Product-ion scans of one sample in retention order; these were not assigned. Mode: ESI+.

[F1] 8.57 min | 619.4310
(209.0770;22); (211.0799;4); (225.1116;5); (226.9536;6); (245.1044;5)
(263.1648;4); (269.8816;5); (301.1286;4); (308.2442;5); (333.1688;6)
(360.1765;5); (377.2475;5); (433.3536;6); (435.3388;5); (471.3205;4)
(487.4382;6); (510.9219;5); (515.9370;5); (519.4390;4); (556.3950;5)
(558.8509;5); (559.4246;4); (562.7595;5); (573.3428;4); (616.4283;7)
(616.5334;5); (617.4331;26); (619.4355;100)

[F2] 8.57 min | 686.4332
(129.9887;20); (191.1096;11); (226.9476;12); (271.0494;11); (349.2073;11)
(361.2226;12); (377.2424;25); (379.2496;15); (385.2383;16); (391.2133;11)
(401.2284;100); (402.2326;44); (403.2468;55); (405.2130;12); (415.2236;11)
(429.2586;22); (430.2677;29); (431.2608;17); (432.2754;13); (544.8554;12)
(619.4266;50); (620.4338;12); (621.4425;17); (621.8776;13); (654.9562;16)
(662.1158;12); (683.4831;24); (684.5098;20)

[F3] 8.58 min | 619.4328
(105.8748;10); (118.9714;9); (132.9599;8); (147.1147;12); (197.9771;9)
(204.1152;9); (209.0799;42); (209.1087;10); (210.8607;8); (211.1380;9)
(275.2827;8); (304.1526;9); (304.9820;10); (317.1682;16); (335.1693;15)
(336.1829;9); (343.1990;9); (347.2189;11); (361.2228;15); (475.3664;8)
(476.1510;8); (476.3077;10); (485.3513;8); (551.4348;10); (562.3406;10)
(571.4263;8); (617.4421;59); (619.4305;100)

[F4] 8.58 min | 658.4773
(148.0859;5); (184.0237;5); (206.0777;6); (214.1595;6); (231.1939;6)
(233.0807;8); (249.9447;6); (289.2536;5); (362.9183;5); (373.2028;6)
(377.2175;5); (397.9964;6); (400.2106;6); (401.2299;100); (402.2336;25)
(403.2345;6); (403.2682;7); (411.3606;7); (457.3268;7); (545.3794;6)
(589.4438;6); (591.4739;7); (655.4451;23); (655.4913;14); (656.4764;15)
(656.5536;8); (656.9727;8); (658.4756;62)

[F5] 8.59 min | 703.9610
(74.0000;8); (146.0698;8); (178.1262;8); (226.9524;47); (227.9545;12)
(261.1473;10); (263.1523;8); (275.1244;8); (291.1540;9); (291.1913;8)
(294.9390;16); (362.9247;8); (365.1351;8); (392.2254;8); (399.2113;8)
(401.2258;12); (407.2294;9); (416.2517;8); (430.9125;19); (497.2875;8)
(647.4703;8); (663.4553;10); (669.4665;100); (669.9662;80); (670.4634;34)
(671.8593;10); (690.7472;10); (701.4954;88)

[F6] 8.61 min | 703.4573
(158.9659;8); (223.0948;5); (226.9522;27); (248.1183;5); (259.0394;6)
(261.1447;8); (294.9305;5); (362.9250;26); (362.9618;8); (389.9053;6)
(407.3057;5); (415.2178;7); (417.2267;20); (430.9156;14); (445.2598;6)
(449.2876;13); (522.9264;5); (536.4134;5); (545.4123;6); (669.4710;53)
(669.9684;40); (670.4746;34); (670.9803;12); (686.5115;6); (699.4335;6)
(699.4833;6); (700.4855;12); (701.4927;100)

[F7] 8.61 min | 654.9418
(109.0680;5); (165.1671;4); (173.1271;4); (173.1507;6); (187.1173;4)
(197.1191;4); (199.1484;4); (226.9578;6); (228.9454;4); (242.1376;4)
(303.1685;4); (329.1930;4); (331.1895;4); (371.1588;4); (371.2516;4)
(386.2386;4); (399.2068;7); (401.2305;100); (402.2376;20); (411.3632;5)
(413.4328;4); (595.4027;4); (631.4346;4); (651.4720;7); (651.5338;5)
(652.4677;10); (652.5879;4); (654.9438;7)

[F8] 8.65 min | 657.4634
(76.9678;6); (85.0097;7); (115.0349;6); (123.0750;5); (232.0331;5)
(232.1998;5); (261.1602;6); (313.0595;5); (329.2047;6); (331.2138;5)
(361.2335;7); (377.2192;9); (390.2301;5); (391.2444;6); (392.2519;8)
(400.2190;8); (401.2293;100); (402.2299;32); (403.2365;12); (477.3746;6)
(589.4391;7); (591.4581;6); (593.4408;8); (631.9465;6); (654.4355;8)
(654.4717;5); (655.4511;16); (657.4664;27)

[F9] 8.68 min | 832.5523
(129.8732;16); (129.9865;21); (142.0836;17); (174.1463;16); (180.0741;15)
(194.0652;15); (207.1377;19); (223.0174;18); (226.9449;33); (307.1491;15)
(337.1617;16); (347.2037;16); (391.3119;16); (406.2384;19); (547.3724;14)
(548.3607;19); (548.3986;16); (554.3801;14); (572.3760;16); (632.4301;17)
(764.5569;100); (765.5647;80); (766.6172;19); (768.5748;16); (802.0368;15)
(828.6232;16); (829.5865;15); (830.5934;15)

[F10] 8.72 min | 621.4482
(82.8673;5); (141.0473;5); (149.1044;5); (167.1072;5); (207.0604;5)
(209.0794;13); (209.8367;5); (211.0947;19); (260.8088;5); (261.1076;5)
(291.2691;5); (294.9425;9); (313.1783;9); (334.1669;6); (335.2146;6)
(361.2304;5); (363.2085;8); (395.3740;8); (446.0087;5); (485.9161;5)
(487.8160;5); (489.0422;5); (532.8860;6); (545.3664;6); (573.4287;5)
(618.4276;6); (619.4551;43); (621.4482;100)

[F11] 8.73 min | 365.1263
(94.0693;44); (114.0709;32); (126.0179;53); (158.9669;69); (162.9916;52)
(184.8851;32); (197.0323;32); (201.9983;38); (226.9524;100); (232.8339;42)
(243.1006;52); (249.1371;57); (262.1111;55); (275.1076;40); (301.3496;30)
(306.2158;55); (307.1107;52); (317.2044;49); (318.0833;29); (323.1680;58)
(327.1267;58); (362.2448;36); (363.2173;39); (363.2446;53); (363.2893;58)

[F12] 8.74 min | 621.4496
(79.0758;2); (105.0680;2); (125.0620;2); (179.1440;2); (207.1405;2)
(209.0769;3); (210.0902;4); (211.0954;8); (243.2247;2); (297.2077;3)
(307.2467;3); (308.1815;2); (309.1656;2); (323.2038;2); (335.1999;2)
(353.1315;2); (362.2339;2); (363.2156;3); (411.3559;2); (433.3488;8)
(434.3427;3); (519.6614;2); (535.1792;2); (537.4404;2); (590.0524;3)
(618.4620;2); (619.4478;12); (621.4492;100)

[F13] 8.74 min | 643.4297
(68.0238;4); (80.0870;3); (165.8577;4); (165.9320;5); (173.1008;4)
(233.0759;100); (234.0793;17); (304.9817;3); (317.1767;5); (329.1476;4)
(329.3677;4); (330.1296;4); (330.9612;4); (333.1686;6); (335.2232;3)
(345.2033;5); (359.2140;5); (361.1897;7); (361.2301;13); (385.2346;11)
(386.2328;5); (389.2176;5); (471.3726;4); (510.3605;4); (533.3779;4)
(567.3687;4); (641.4741;12); (643.4320;80)

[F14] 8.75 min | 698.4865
(195.1332;3); (226.9509;10); (280.9899;3); (294.9413;3); (362.9250;5)
(363.9947;3); (391.2017;3); (395.3705;3); (402.2482;5); (417.2302;9)
(417.2632;5); (430.9118;6); (443.2917;3); (445.2554;4); (448.8269;3)
(498.9076;3); (514.5154;3); (515.3999;3); (583.1314;4); (655.2620;4)
(662.3925;3); (662.6177;3); (694.5034;4); (694.9588;3); (695.2058;3)
(695.5600;3); (696.3134;3); (698.4850;100)

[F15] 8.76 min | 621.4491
(57.0198;4); (76.0930;3); (106.0714;3); (124.0767;3); (161.1009;4)
(191.1124;4); (193.9685;4); (211.0923;4); (212.0912;3); (231.0111;3)
(360.8530;3); (363.2321;4); (411.1797;3); (427.3768;4); (433.3444;6)
(434.3540;7); (453.1646;4); (458.9826;4); (490.3454;4); (516.2677;4)
(553.3961;4); (565.2305;3); (618.4449;6); (618.4838;4); (618.9423;3)
(619.4652;10); (619.5730;6); (621.4479;100)

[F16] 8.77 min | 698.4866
(158.9604;3); (219.0617;3); (226.9512;9); (233.1395;3); (241.0466;3)
(311.2895;3); (359.2116;3); (362.9311;4); (383.2041;3); (403.2451;3)
(417.2552;3); (430.9169;6); (445.3208;3); (507.3825;3); (549.8251;3)
(628.5016;3); (629.4655;5); (631.4901;3); (666.4890;3); (669.9691;3)
(695.2267;3); (695.4814;3); (695.5125;5); (696.4372;4); (696.5010;4)
(696.5427;3); (696.6439;3); (698.4868;100)

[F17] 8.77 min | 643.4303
(120.9884;12); (233.0777;100); (234.0796;18); (235.1291;12); (249.9291;11)
(252.1282;10); (279.1499;13); (327.0336;14); (333.1693;28); (343.2360;13)
(347.1856;11); (359.2230;18); (361.2040;24); (363.2329;10); (382.9044;12)
(385.2292;33); (387.2442;15); (389.2351;24); (390.2350;11); (391.2364;11)
(479.3159;10); (502.4093;11); (521.9901;12); (575.4170;10); (575.4885;16)
(641.3493;11); (641.4838;21); (643.4342;96)

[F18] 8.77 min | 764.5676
(110.0296;7); (135.0801;6); (136.0016;6); (136.1291;8); (162.9030;6)
(216.9274;10); (226.9503;16); (253.1333;6); (292.2579;6); (335.1838;7)
(353.2310;6); (401.2207;7); (404.2394;6); (447.2238;6); (462.2604;7)
(482.3098;11); (508.3012;6); (511.3167;8); (563.4401;9); (622.3945;7)
(631.4614;6); (697.4691;8); (698.4936;6); (760.5461;7); (761.5239;10)
(761.5644;13); (762.5482;15); (764.5641;100)

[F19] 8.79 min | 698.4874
(218.9177;1); (226.9509;9); (244.0009;1); (311.2891;2); (362.9299;2)
(363.2822;1); (401.2379;2); (408.4785;1); (413.2509;1); (415.2136;1)
(417.2267;1); (430.9130;2); (443.2598;1); (515.8160;1); (629.4737;1)
(631.5064;1); (639.7637;1); (663.0231;1); (678.1108;1); (692.3162;1)
(695.2180;1); (695.4844;1); (695.8893;1); (696.4536;2); (696.5239;1)
(698.4860;100)

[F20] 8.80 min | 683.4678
(123.1173;15); (185.1407;21); (212.1130;18); (226.9557;30); (231.1865;16)
(234.1043;16); (244.1376;16); (255.1781;16); (267.1174;41); (281.9344;17)
(318.9107;16); (362.9245;16); (378.3536;17); (395.3569;17); (397.2035;21)
(401.1726;16); (401.2330;100); (402.2296;26); (403.2375;21); (415.3060;17)
(430.2718;18); (458.9273;18); (492.3864;18); (546.4145;17); (549.4521;16)
(679.5110;21); (680.6968;16); (681.4838;31)

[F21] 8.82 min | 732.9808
(123.0598;8); (127.0895;11); (158.9653;12); (165.0930;9); (226.9544;38)
(228.1426;8); (265.9645;8); (277.1400;8); (279.9810;8); (293.1763;8)
(303.7503;8); (362.9340;9); (393.2460;8); (418.9641;8); (429.3315;8)
(430.9106;18); (435.2771;8); (475.3385;9); (526.9218;8); (527.3373;8)
(698.2672;11); (698.4886;100); (698.9889;71); (699.4787;21); (699.9856;18)
(700.9111;9); (729.5297;28); (730.5270;21)

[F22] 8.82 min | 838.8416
(87.8961;18); (111.0773;17); (129.9843;40); (158.9648;81); (175.0397;18)
(184.9014;20); (226.8319;17); (226.9516;100); (227.9444;17); (254.9842;17)
(294.9424;17); (313.1976;21); (362.9286;21); (381.2367;20); (383.2428;17)
(430.9150;38); (431.9437;23); (439.3566;17); (443.2248;18); (443.9117;18)
(459.1230;17); (541.2878;19); (585.3355;32); (585.4680;18); (633.3614;18)
(675.4255;21); (770.4288;17); (792.5479;19)

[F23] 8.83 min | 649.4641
(129.9890;15); (211.0916;29); (226.9476;28); (232.7374;17); (233.0922;26)
(234.9542;18); (238.1534;16); (279.2399;17); (325.3639;16); (334.1967;17)
(335.1846;37); (343.2178;17); (363.2556;17); (364.2117;16); (365.2713;17)
(437.2465;21); (442.7232;16); (487.3210;15); (507.3695;15); (579.4601;26)
(601.4523;15); (645.4821;27); (646.1074;16); (646.4762;40); (647.2908;16)
(647.4658;67); (647.7563;17); (649.4616;100)

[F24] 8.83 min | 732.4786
(151.1167;13); (180.1199;12); (212.2667;12); (226.9512;28); (243.0174;11)
(243.9452;11); (255.9318;13); (265.9666;14); (290.9542;12); (361.2349;15)
(362.9234;19); (363.2181;11); (365.1497;16); (419.2419;15); (421.2239;11)
(430.9136;12); (583.8917;11); (618.2743;13); (664.4960;14); (693.0391;13)
(698.4874;100); (698.9881;67); (699.4890;38); (699.9820;42); (728.5543;11)
(729.5240;47); (730.0264;17); (730.5416;36)

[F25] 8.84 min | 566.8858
(49.0487;8); (93.9268;8); (109.1014;8); (129.9868;10); (158.9643;25)
(221.9856;8); (226.9505;100); (227.0240;9); (227.9599;16); (228.9516;8)
(229.0840;8); (234.1289;7); (265.9738;8); (284.0824;8); (284.1259;7)
(287.1811;8); (294.9275;8); (294.9552;7); (295.9549;7); (308.2730;7)
(310.3232;7); (313.2790;10); (362.9282;11); (413.3240;7); (430.9132;11)
(468.2530;8); (563.4340;10); (564.8528;7)

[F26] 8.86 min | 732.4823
(101.0631;10); (153.8227;8); (224.0883;9); (226.9507;25); (233.0835;13)
(255.9433;10); (272.7091;9); (291.1647;10); (362.9306;14); (417.2209;10)
(443.3639;11); (473.2991;12); (475.3211;10); (664.5661;10); (665.9355;9)
(694.5035;10); (697.4577;10); (698.4879;95); (698.9889;100); (699.1885;10)
(699.4918;48); (699.9879;24); (701.0143;11); (703.5966;9); (729.5251;23)
(729.6375;15); (730.0345;11); (730.5251;22)

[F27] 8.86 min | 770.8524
(143.0052;22); (158.9608;43); (197.9842;35); (226.9515;100); (227.9579;34)
(228.9668;21); (249.1378;21); (294.9370;40); (353.7792;23); (362.9291;69)
(364.0032;20); (420.8904;23); (430.9170;61); (498.9023;47); (499.3792;21)
(513.2591;21); (543.4159;20); (565.4251;21); (566.8823;56); (701.4946;22)
(703.5016;27); (706.5797;22); (727.0346;21); (739.5221;21); (746.1614;22)
(767.5365;23); (767.6082;39); (768.5690;21)

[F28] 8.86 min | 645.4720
(109.0288;10); (116.0614;11); (129.9869;16); (201.0475;11); (209.0487;13)
(233.0774;19); (239.1365;10); (265.9635;16); (268.1798;11); (311.2551;11)
(333.1637;41); (335.1805;18); (341.0699;10); (359.1782;11); (361.2361;23)
(362.2419;10); (363.2056;13); (372.0564;13); (385.2299;19); (385.2784;11)
(386.2381;15); (387.2090;11); (389.2290;23); (510.2091;10); (642.4828;12)
(643.4545;22); (643.4773;18); (645.4697;100)

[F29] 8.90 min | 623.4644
(129.9856;7); (136.1220;5); (145.1005;12); (147.1152;5); (148.1294;5)
(149.9915;5); (159.1153;9); (161.1360;8); (169.0822;5); (194.9083;5)
(199.1436;6); (211.0938;100); (212.0983;9); (213.1015;6); (214.1769;5)
(227.1733;8); (255.2116;6); (265.9609;6); (274.1454;5); (275.2825;5)
(298.2691;5); (340.3588;9); (375.2844;5); (395.3683;30); (396.3668;8)
(435.2478;5); (621.4629;12); (623.4644;57)

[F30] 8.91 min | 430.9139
(89.9588;7); (90.9859;8); (120.0844;11); (155.9308;12); (158.9649;25)
(158.9892;13); (159.9644;10); (170.0610;8); (194.1927;8); (198.9462;9)
(226.9127;9); (226.9500;100); (227.9833;9); (279.3257;8); (295.1270;8)
(298.1100;11); (302.3447;9); (304.9818;10); (305.1832;8); (306.9156;12)
(311.2980;16); (365.1336;10); (376.2943;9); (391.1546;9); (429.2365;13)
(429.2736;11); (429.3202;10); (429.3601;8)

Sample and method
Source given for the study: Homo sapiens
Instrument: maXis
Preparation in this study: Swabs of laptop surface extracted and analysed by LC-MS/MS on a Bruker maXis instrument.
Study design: Swab samples were collected from a laptop surface and analysed by LC-MS/MS to profile surface chemistry.
Setting: laptop surface
Material: laptop surface swab
Title: laptop v3
MassIVE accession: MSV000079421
